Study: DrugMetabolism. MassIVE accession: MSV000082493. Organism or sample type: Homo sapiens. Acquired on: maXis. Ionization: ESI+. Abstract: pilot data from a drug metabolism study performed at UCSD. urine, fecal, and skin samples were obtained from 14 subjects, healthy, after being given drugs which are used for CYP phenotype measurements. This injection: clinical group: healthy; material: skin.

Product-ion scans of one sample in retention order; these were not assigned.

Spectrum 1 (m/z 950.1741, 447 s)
Dominant (> 33 %): m/z 99.0781,101.0916,115.0720,117.0881,175.1340,215.1435,233.1739,244.1667,273.1900,302.2093,331.2271,360.2544,389.2595,505.3345,506.3394,563.3759,621.4206,679.4605,737.4987,795.5493,796.5461,853.5833

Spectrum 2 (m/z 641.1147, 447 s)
Dominant (> 33 %): m/z 99.0776,117.0863,186.1225,215.1456,233.1738,244.1677,247.8280,248.1631,267.1753,273.1848,306.2058,325.2018,331.2253,337.1086,351.2246,380.7526,409.2679,438.2872,438.7869,447.2953,496.3360,525.3463

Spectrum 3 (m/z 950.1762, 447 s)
Dominant (> 33 %): m/z 101.0914,117.0876,175.1329,186.1222,215.1454,233.1725,244.1646,273.1898,302.2081,331.2281,389.2641,447.2906,476.3346,505.3452,563.3735,621.4158,679.4592,680.4705,737.5050,795.5399,796.5459,853.5903

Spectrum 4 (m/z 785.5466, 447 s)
Dominant (> 33 %): m/z 785.5499
Intermediate (8–33 %): m/z 783.5389,783.8704
Minor (≤ 8 %): m/z 108.0830,117.0896,157.1187,175.1334,184.0732,231.2107,244.1751,340.1133,350.1842,365.1400,437.2102,438.3065,445.2360,446.2469,661.3310,750.1630,782.9015,783.0697,783.2234

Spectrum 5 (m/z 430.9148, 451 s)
Dominant (> 33 %): m/z 226.9513
Intermediate (8–33 %): m/z 90.9722,158.9618,311.2928
Minor (≤ 8 %): m/z 188.0875,192.0212,193.0005,204.0136,207.8727,250.8974,255.1745,273.0584,284.9449,284.9647,331.9917,351.0262,359.9874,365.0102,372.0233,389.0164,413.9203,428.1612

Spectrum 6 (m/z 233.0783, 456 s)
Dominant (> 33 %): m/z 233.0792
Intermediate (8–33 %): m/z 170.8994,179.9616,180.8925,197.0113,209.0653,218.0706
Minor (≤ 8 %): m/z 103.9672,105.0310,107.9246,156.9902,160.9536,164.9850,179.0036,187.0066,187.9335,195.0069,203.9343,207.9741,211.9144,228.9632,229.9522

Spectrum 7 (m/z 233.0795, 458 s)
Dominant (> 33 %): m/z 233.0814
Intermediate (8–33 %): m/z 105.0325,157.1210,160.9917,168.9513,177.9819,209.0675,215.0242,220.9597,226.9573
Minor (≤ 8 %): m/z 164.0005,167.9811,183.9642,188.9360,188.9617,190.9659,193.8605,208.0014,210.0680,211.8925,217.8632,227.9611
